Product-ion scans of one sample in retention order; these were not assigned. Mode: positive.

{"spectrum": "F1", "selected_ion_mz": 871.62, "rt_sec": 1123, "ms2": [[520.1431, 257], [533.1025, 1129], [534.1084, 247], [592.1072, 1204], [593.1705, 10000], [594.1947, 1427]]}

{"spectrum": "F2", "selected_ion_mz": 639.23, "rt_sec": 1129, "ms2": [[503.2919, 247], [521.1682, 547], [547.2678, 438], [552.1672, 313], [565.1123, 3721], [579.2600, 558], [580.0339, 4409], [599.3069, 296], [607.0647, 10000]]}

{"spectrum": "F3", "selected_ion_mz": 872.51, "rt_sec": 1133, "ms2": [[533.2449, 539], [534.1807, 306], [592.2805, 600], [593.1815, 10000], [594.1619, 3027]]}

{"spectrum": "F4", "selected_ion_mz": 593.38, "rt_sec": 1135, "ms2": [[477.2782, 234], [515.3521, 388], [533.1306, 10000], [534.1526, 1355], [537.2996, 238], [561.0229, 228], [565.2006, 300]]}

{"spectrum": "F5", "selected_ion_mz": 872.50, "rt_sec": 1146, "ms2": [[533.2390, 632], [592.2207, 481], [593.1689, 10000], [594.1647, 2812]]}

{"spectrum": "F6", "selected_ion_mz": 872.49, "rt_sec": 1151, "ms2": [[533.2544, 454], [534.3213, 210], [592.2554, 381], [593.1890, 10000], [594.1907, 2690]]}

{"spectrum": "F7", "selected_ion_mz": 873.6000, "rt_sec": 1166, "ms2": [[534.2897, 268], [592.0237, 212], [593.1948, 4731], [594.1946, 10000], [595.2157, 2964]]}

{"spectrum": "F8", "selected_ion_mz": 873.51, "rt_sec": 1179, "ms2": [[533.2917, 238], [534.1979, 254], [593.2573, 5981], [594.2301, 10000], [595.2075, 1875]]}

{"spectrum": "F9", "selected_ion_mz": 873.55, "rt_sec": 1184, "ms2": [[533.2762, 216], [534.2771, 264], [593.1971, 5718], [594.1821, 10000], [595.1753, 2083]]}

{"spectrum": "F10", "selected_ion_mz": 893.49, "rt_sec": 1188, "ms2": [[538.0676, 665], [539.1785, 10000], [540.2622, 3142], [582.5602, 653], [613.6199, 454], [614.9338, 7661], [616.0085, 1772], [652.8464, 407], [659.6616, 406], [838.9624, 346]]}

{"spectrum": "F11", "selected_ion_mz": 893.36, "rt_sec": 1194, "ms2": [[539.1689, 10000], [569.9279, 410], [582.5190, 375], [612.3887, 273], [614.0732, 2280], [615.0222, 4934], [616.0303, 394], [783.4219, 220], [849.0236, 337]]}

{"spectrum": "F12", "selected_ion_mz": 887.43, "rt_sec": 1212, "ms2": [[515.1821, 211], [531.2238, 318], [536.0317, 206], [575.0231, 1147], [591.0640, 5596], [607.1230, 1127], [608.0349, 513], [609.1133, 10000], [610.0013, 238], [869.1766, 2358]]}

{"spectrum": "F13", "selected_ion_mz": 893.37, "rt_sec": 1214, "ms2": [[539.0957, 10000], [540.3489, 379], [570.1409, 461], [576.4875, 351], [582.8435, 295], [614.1038, 1042], [615.0262, 7266], [619.4280, 254], [818.2085, 285], [891.8665, 235]]}

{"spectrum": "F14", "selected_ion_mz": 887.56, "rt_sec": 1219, "ms2": [[531.1882, 512], [575.1056, 539], [591.0969, 5063], [607.0320, 613], [608.0098, 870], [609.1534, 10000], [869.1780, 2568]]}

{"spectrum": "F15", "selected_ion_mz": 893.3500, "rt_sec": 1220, "ms2": [[539.1704, 10000], [540.0789, 343], [574.4331, 213], [582.7568, 402], [614.2646, 1381], [615.0532, 4194]]}

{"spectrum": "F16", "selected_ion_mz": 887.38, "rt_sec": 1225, "ms2": [[531.1635, 1014], [549.1260, 215], [575.1685, 459], [591.0867, 6089], [607.0868, 878], [607.9607, 490], [609.1272, 10000], [869.1201, 2781]]}

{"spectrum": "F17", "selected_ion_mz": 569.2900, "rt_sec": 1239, "ms2": [[211.0366, 240], [282.9015, 298], [297.2563, 229], [361.9781, 408], [415.1856, 300], [476.1018, 10000], [477.1437, 1091], [535.0735, 288], [550.1805, 1056], [553.2085, 430]]}

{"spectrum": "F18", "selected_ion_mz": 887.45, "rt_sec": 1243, "ms2": [[531.2451, 421], [591.0490, 8403], [607.0031, 440], [608.0553, 654], [609.1067, 10000], [869.1173, 2673]]}

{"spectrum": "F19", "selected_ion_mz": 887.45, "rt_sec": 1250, "ms2": [[531.1477, 475], [591.0498, 6470], [607.1123, 621], [608.0918, 812], [609.1191, 10000], [869.1592, 2671]]}

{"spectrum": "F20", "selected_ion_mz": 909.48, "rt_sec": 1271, "ms2": [[537.1670, 738], [555.0039, 212], [587.2115, 636], [613.0160, 1313], [614.1011, 271], [630.1042, 216], [631.0408, 10000], [632.0293, 1875]]}

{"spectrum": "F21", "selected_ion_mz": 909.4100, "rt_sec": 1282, "ms2": [[537.2476, 356], [555.2096, 302], [587.0112, 1098], [588.1494, 292], [612.9976, 974], [614.2302, 315], [631.0199, 10000], [632.0502, 1449]]}

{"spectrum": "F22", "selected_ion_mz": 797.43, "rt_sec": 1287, "ms2": [[519.1711, 10000], [520.1643, 978]]}

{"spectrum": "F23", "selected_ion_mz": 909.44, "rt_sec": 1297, "ms2": [[555.0317, 334], [581.1858, 235], [587.2021, 1044], [587.9144, 233], [612.9994, 1487], [628.6587, 206], [629.5378, 389], [630.9990, 10000], [632.0347, 1815]]}

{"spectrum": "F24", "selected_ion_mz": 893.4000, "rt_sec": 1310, "ms2": [[538.5649, 567], [539.2434, 10000], [540.1390, 774], [614.0085, 1021], [614.8865, 3704], [615.6555, 370], [616.3090, 277], [850.1389, 302]]}

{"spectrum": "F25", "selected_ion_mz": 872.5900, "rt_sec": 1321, "ms2": [[533.2358, 2847], [534.2163, 1042], [592.1886, 897], [593.1665, 10000], [594.1704, 4321]]}

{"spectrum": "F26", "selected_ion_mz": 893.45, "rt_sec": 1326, "ms2": [[539.1687, 10000], [540.2551, 531], [582.5168, 465], [613.4155, 325], [614.0798, 1139], [614.9785, 4324], [615.9480, 301]]}

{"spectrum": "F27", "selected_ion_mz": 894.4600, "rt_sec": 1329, "ms2": [[538.6163, 356], [539.2197, 8931], [540.1683, 3286], [582.6528, 428], [583.5962, 470], [613.9646, 1799], [614.9580, 10000], [615.9873, 2546]]}

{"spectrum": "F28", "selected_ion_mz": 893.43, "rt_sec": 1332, "ms2": [[539.1865, 10000], [540.2046, 551], [570.0186, 406], [582.6531, 261], [613.9442, 1323], [614.9688, 5635], [849.2815, 204]]}

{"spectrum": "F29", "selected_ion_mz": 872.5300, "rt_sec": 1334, "ms2": [[533.2327, 2639], [534.2488, 1068], [592.2369, 991], [593.1959, 10000], [594.2036, 3127]]}

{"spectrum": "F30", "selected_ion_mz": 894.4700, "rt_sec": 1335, "ms2": [[538.4707, 298], [539.2357, 9561], [540.2007, 3191], [582.7452, 586], [614.0593, 1848], [615.0007, 10000], [616.0233, 2393]]}

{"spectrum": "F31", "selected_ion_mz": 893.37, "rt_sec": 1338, "ms2": [[539.1863, 10000], [582.5930, 387], [614.0745, 1416], [614.9283, 4985]]}

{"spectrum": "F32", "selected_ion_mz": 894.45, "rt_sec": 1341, "ms2": [[538.2300, 208], [539.2386, 10000], [540.2273, 2688], [569.9912, 262], [582.8323, 298], [614.0701, 974], [614.9871, 8818], [615.9968, 2896]]}

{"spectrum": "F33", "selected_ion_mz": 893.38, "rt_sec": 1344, "ms2": [[539.1743, 10000], [570.0315, 239], [582.6328, 266], [614.0533, 1274], [614.9573, 5215]]}

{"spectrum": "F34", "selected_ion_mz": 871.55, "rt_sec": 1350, "ms2": [[533.2107, 4053], [534.2310, 595], [592.2578, 1577], [593.1548, 10000], [594.1909, 1231]]}

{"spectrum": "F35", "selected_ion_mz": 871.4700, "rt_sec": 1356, "ms2": [[533.2155, 3794], [534.2585, 441], [592.2163, 1334], [593.1609, 10000], [594.1880, 1447]]}

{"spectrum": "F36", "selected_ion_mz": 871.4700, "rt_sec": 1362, "ms2": [[533.2080, 4089], [534.1963, 536], [592.2070, 1740], [593.1541, 10000], [594.1801, 1265]]}

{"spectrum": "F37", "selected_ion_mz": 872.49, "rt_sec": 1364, "ms2": [[533.2372, 3125], [534.2307, 969], [592.1864, 1051], [593.1886, 10000], [594.2090, 3130]]}

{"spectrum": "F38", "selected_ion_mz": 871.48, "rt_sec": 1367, "ms2": [[533.1970, 4399], [534.2566, 414], [592.2375, 1763], [593.1604, 10000], [594.1851, 1183]]}

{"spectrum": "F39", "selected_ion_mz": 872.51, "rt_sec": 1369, "ms2": [[533.2192, 3311], [534.1776, 1185], [592.0898, 821], [593.1526, 10000], [594.1863, 3457]]}

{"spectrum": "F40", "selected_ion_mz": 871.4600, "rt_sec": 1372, "ms2": [[533.1799, 4221], [534.1785, 596], [592.1655, 1498], [593.1506, 10000], [594.1909, 1460]]}

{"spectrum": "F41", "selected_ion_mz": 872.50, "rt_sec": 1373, "ms2": [[533.2316, 3083], [534.2162, 969], [592.2905, 1454], [593.2037, 10000], [594.1628, 3120]]}

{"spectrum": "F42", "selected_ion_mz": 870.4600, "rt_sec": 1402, "ms2": [[519.1945, 381], [533.1769, 4771], [591.2822, 412], [592.1748, 1859], [593.1345, 10000]]}

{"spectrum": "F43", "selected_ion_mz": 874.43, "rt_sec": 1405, "ms2": [[533.3862, 1030], [534.2937, 1934], [535.1989, 2475], [536.1987, 732], [592.6658, 348], [593.2682, 3053], [594.1949, 9609], [595.1814, 10000], [596.1785, 2240]]}

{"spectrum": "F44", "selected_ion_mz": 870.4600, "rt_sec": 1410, "ms2": [[533.1926, 4580], [548.0178, 262], [591.1581, 253], [592.1609, 2188], [593.1318, 10000]]}

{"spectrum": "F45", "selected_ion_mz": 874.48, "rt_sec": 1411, "ms2": [[533.1885, 721], [534.1925, 2570], [535.2249, 2353], [536.3093, 511], [562.0242, 401], [592.2112, 282], [593.1804, 3167], [594.1908, 9793], [595.1868, 10000], [596.1821, 2455]]}

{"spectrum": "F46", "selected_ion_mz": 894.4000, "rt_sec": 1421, "ms2": [[539.2115, 10000], [540.1826, 2708], [582.6691, 489], [614.0270, 1382], [614.9664, 7866], [615.9386, 2352]]}

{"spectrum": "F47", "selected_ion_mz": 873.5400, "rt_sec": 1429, "ms2": [[533.2544, 1594], [534.2085, 2785], [535.1477, 792], [592.1135, 222], [593.1641, 6417], [594.1924, 10000], [595.1598, 2945]]}

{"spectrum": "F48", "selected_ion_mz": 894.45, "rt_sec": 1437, "ms2": [[539.1953, 9014], [540.1406, 2477], [581.6376, 231], [613.7446, 847], [614.9441, 10000], [615.9651, 2134], [617.4165, 484], [892.0577, 469]]}

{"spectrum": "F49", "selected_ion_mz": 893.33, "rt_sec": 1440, "ms2": [[538.2438, 575], [539.1990, 10000], [580.3999, 422], [581.7024, 568], [582.4929, 463], [583.3713, 305], [614.0500, 1370], [615.0383, 2344]]}

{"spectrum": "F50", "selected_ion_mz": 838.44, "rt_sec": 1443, "ms2": [[362.6553, 769], [498.4791, 1497], [566.4745, 10000], [634.4365, 9214], [701.3125, 214], [702.3486, 8784], [770.5133, 2659]]}

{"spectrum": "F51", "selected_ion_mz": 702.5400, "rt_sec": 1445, "ms2": [[430.5126, 8408], [498.2807, 5332], [565.9170, 4150], [566.5521, 10000], [585.3057, 1570], [634.3528, 2004], [640.2854, 2260], [693.8628, 1865]]}

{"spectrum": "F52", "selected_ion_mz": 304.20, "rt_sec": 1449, "ms2": [[212.0761, 10000], [213.0967, 341]]}

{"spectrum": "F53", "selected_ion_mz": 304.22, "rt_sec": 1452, "ms2": [[91.0855, 3041], [212.1288, 10000], [212.9190, 240], [289.2305, 231]]}

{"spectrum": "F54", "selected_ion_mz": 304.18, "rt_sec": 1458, "ms2": [[90.9783, 1635], [212.0510, 10000]]}

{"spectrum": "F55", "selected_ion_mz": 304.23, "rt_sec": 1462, "ms2": [[91.1135, 3373], [142.8583, 519], [212.1040, 10000]]}

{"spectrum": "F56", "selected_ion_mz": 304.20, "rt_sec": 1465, "ms2": [[91.0985, 2327], [212.0851, 10000], [213.2530, 473], [280.2197, 300], [281.3451, 455]]}

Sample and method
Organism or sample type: Microcystis aeruginosa
Acquired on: LCQ Classic
Dataset: Microcystis aeruginosa
Keywords: proteomics
